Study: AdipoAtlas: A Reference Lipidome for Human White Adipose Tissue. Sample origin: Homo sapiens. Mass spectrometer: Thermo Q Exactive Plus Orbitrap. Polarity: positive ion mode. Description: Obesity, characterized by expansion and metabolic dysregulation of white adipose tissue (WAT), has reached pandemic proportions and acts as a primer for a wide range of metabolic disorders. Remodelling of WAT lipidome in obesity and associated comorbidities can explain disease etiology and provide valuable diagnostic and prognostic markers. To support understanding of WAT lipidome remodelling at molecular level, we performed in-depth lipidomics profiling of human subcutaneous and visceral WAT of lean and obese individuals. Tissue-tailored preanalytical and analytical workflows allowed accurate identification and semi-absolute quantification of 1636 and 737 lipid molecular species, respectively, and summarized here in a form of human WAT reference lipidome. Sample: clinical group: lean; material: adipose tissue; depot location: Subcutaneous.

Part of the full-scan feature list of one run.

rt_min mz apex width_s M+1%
13.83 146.980 5.0e6 4 -
13.85 215.089 2.4e6 19 -
13.85 214.085 2.3e6 16 -
13.89 141.000 8.0e6 3 -
13.91 144.982 9.6e6 4 -
13.92 158.027 2.7e7 3 -
13.93 226.952 3.2e6 17 -
13.94 144.982 1.1e7 5 -
13.94 141.000 8.4e6 4 -
13.96 146.980 4.9e6 6 -
14.00 214.084 2.2e6 8 -
14.01 141.000 8.2e6 8 -
14.01 103.956 3.0e6 9 -
14.04 144.982 1.0e7 4 -
14.05 146.980 4.9e6 4 -
14.05 149.023 2.8e6 7 -
14.07 214.084 2.1e6 5 -
14.09 103.956 2.9e6 4 -
14.11 212.074 2.3e6 874 -
14.12 118.087 2.4e6 5 -
14.13 146.980 4.9e6 4 -
14.14 226.952 3.1e6 14 -
14.15 141.000 8.1e6 2 -
14.17 144.982 1.1e7 9 -
14.18 103.956 2.9e6 6 -
14.21 103.132 1.1e7 8 -
14.21 214.084 2.6e6 13 -
14.22 158.027 2.6e7 5 -
14.23 118.087 2.3e6 6 -
14.27 118.087 2.4e6 3 -
14.29 146.980 4.9e6 3 -
14.30 141.000 7.9e6 2 -
14.30 103.956 2.7e6 7 -
14.30 215.089 2.4e6 26 -
14.31 118.087 2.1e6 3 -
14.32 158.027 2.7e7 5 -
14.32 214.084 2.3e6 12 -
14.33 226.952 3.0e6 5 6
14.34 146.980 5.1e6 4 -
14.38 158.027 2.6e7 6 -
14.38 236.072 3.2e6 364 -
14.41 118.087 2.5e6 9 -
14.43 103.956 3.1e6 8 -
14.46 146.980 5.2e6 6 -
14.47 214.085 2.5e6 12 -
14.48 158.027 2.7e7 5 -
14.48 144.982 1.1e7 5 -
14.48 141.000 8.3e6 5 -
14.49 100.076 4.6e6 51 -
14.49 226.952 3.2e6 13 -
14.51 146.980 3.9e6 2 -
14.53 214.095 2.4e6 49 -
14.54 103.956 3.0e6 8 -
14.55 144.982 1.0e7 3 -
14.56 158.027 2.7e7 4 -
14.58 146.980 4.9e6 8 -
14.59 144.982 1.1e7 6 -
14.59 141.000 8.0e6 2 -
14.60 217.089 1.9e6 93 -
14.61 214.084 2.5e6 7 -
14.62 158.027 2.6e7 4 7
14.63 226.952 3.2e6 15 -
14.63 214.095 2.4e6 50 10
14.65 149.023 2.8e6 10 -
14.66 159.011 1.9e6 66 -
14.68 118.087 2.4e6 17 -
14.68 158.027 2.6e7 3 -
14.68 146.980 5.1e6 3 -
14.68 103.956 3.0e6 9 -
14.71 141.000 8.3e6 3 -
14.71 214.085 2.4e6 12 -
14.73 199.189 2.2e6 29 -
14.75 158.027 2.7e7 5 -
14.75 216.085 1.6e7 135 -
14.75 141.000 8.6e6 2 -
14.75 149.023 2.7e6 7 -
14.77 146.980 5.5e6 6 -
14.78 141.000 8.3e6 6 -
14.80 158.027 2.6e7 3 -
14.81 141.000 8.3e6 2 -
14.84 103.132 1.2e7 15 -
14.84 125.986 2.0e6 66 -
14.85 214.084 2.5e6 7 -
14.87 100.076 4.3e6 6 -
14.89 226.952 3.1e6 8 -
14.89 103.956 2.8e6 5 -
14.90 158.027 2.6e7 6 -
14.92 146.980 5.2e6 2 -
14.93 141.000 8.0e6 7 -
14.94 158.027 2.5e7 6 -
14.96 159.011 1.9e6 9 -
14.98 146.980 4.8e6 5 -
15.00 215.089 2.4e6 59 -
15.00 712.645 4.1e6 16 46
15.00 717.600 3.3e6 18 52
15.01 733.574 2.7e6 18 51
15.05 141.000 8.6e6 7 -
15.05 226.952 2.9e6 7 -
15.08 103.131 1.1e7 2 -
15.08 214.084 2.5e6 16 -
15.12 158.027 2.6e7 6 7
15.12 103.956 2.8e6 8 3
15.15 738.660 9.0e6 24 48
15.15 743.616 7.8e6 24 48
15.15 759.590 6.0e6 23 53
15.15 226.952 3.0e6 11 -
15.16 149.023 2.8e6 29 -
15.19 158.027 2.7e7 7 -
15.19 103.132 1.1e7 10 -
15.19 118.087 2.3e6 4 -
15.19 214.084 2.3e6 10 -
15.20 199.189 2.0e6 5 -
15.21 103.132 1.0e7 2 -
15.23 144.982 1.1e7 5 -
15.26 118.087 2.3e6 3 -
15.26 158.027 2.5e7 2 -
15.28 141.000 7.9e6 4 -
15.28 146.980 4.9e6 6 -
15.35 159.011 2.0e6 12 -
15.35 125.986 1.9e6 44 -
15.36 226.952 3.0e6 18 -
15.38 199.189 2.2e6 8 -
15.38 118.087 2.4e6 9 -
15.38 214.085 1.9e6 5 -
15.39 146.980 4.6e6 3 -
15.40 158.027 2.7e7 7 -
15.40 141.000 8.3e6 9 -
15.41 103.132 1.1e7 8 -
15.41 214.095 2.2e6 30 -
15.44 214.084 2.5e6 12 -
15.45 144.982 1.0e7 4 -
15.45 146.980 5.0e6 9 -
15.48 764.676 9.1e6 42 52
15.48 159.011 1.9e6 10 -
15.49 785.605 5.8e6 41 -
15.50 216.085 1.5e7 6 -
15.50 769.631 7.7e6 40 52
15.51 103.956 2.8e6 7 -
15.52 786.609 3.1e6 40 26
15.54 158.027 2.8e7 16 6
15.54 214.085 2.3e6 9 -
15.55 144.982 1.0e7 8 -
15.57 100.076 4.4e6 22 -
15.58 118.087 2.4e6 19 -
15.61 159.011 1.9e6 8 -
15.64 226.952 3.0e6 8 -
15.64 103.956 2.4e6 3 -
15.66 214.084 2.4e6 11 -
15.69 146.980 4.8e6 3 -
15.73 144.982 1.1e7 12 -
15.74 146.980 4.9e6 7 -
15.74 226.952 2.7e6 4 -
15.75 790.692 8.3e6 30 56
15.75 811.621 6.0e6 27 48
15.75 214.084 2.5e6 11 -
15.75 159.011 1.9e6 4 -
15.77 141.000 8.5e6 8 -
15.77 795.647 7.0e6 30 55
15.77 103.956 2.7e6 6 -
15.80 226.952 2.8e6 3 5
15.82 159.030 1.9e6 10 -
15.85 226.952 3.0e6 3 -
15.93 158.027 2.7e7 8 -
15.95 100.076 4.5e6 34 -
15.95 149.023 2.9e6 17 -
15.95 214.085 2.4e6 20 -
15.96 146.980 5.0e6 9 -
15.96 226.952 3.1e6 5 -
15.97 118.087 2.5e6 24 -
16.01 141.000 8.3e6 10 -
16.01 146.980 4.8e6 4 -
16.03 125.987 1.9e6 15 -
16.04 199.189 2.2e6 58 -
16.05 103.956 2.9e6 23 -
16.07 146.980 5.1e6 7 -
16.08 149.023 2.8e6 11 -
16.09 214.085 2.4e6 8 -
16.09 158.027 2.7e7 7 -
16.10 214.095 2.3e6 19 12
16.13 158.027 2.7e7 5 -
16.15 214.085 2.3e6 11 -
16.16 226.952 3.0e6 12 -
16.16 214.095 2.6e6 27 -
16.19 215.089 2.6e6 70 -
16.20 141.000 8.0e6 3 -
16.20 146.980 5.1e6 6 -
16.25 158.027 2.7e7 7 6
16.27 214.085 2.2e6 9 -
16.28 141.000 8.2e6 7 -
16.29 144.982 1.1e7 22 -
16.29 146.980 5.2e6 5 -
16.29 226.952 3.0e6 3 -
16.31 837.637 5.4e6 39 57
16.31 149.023 2.8e6 20 -
16.31 159.011 2.0e6 19 -
16.33 158.027 2.7e7 4 -
16.33 821.663 6.6e6 38 55
16.34 214.084 2.4e6 16 -
16.34 816.707 7.7e6 38 54
16.34 146.980 4.7e6 8 -
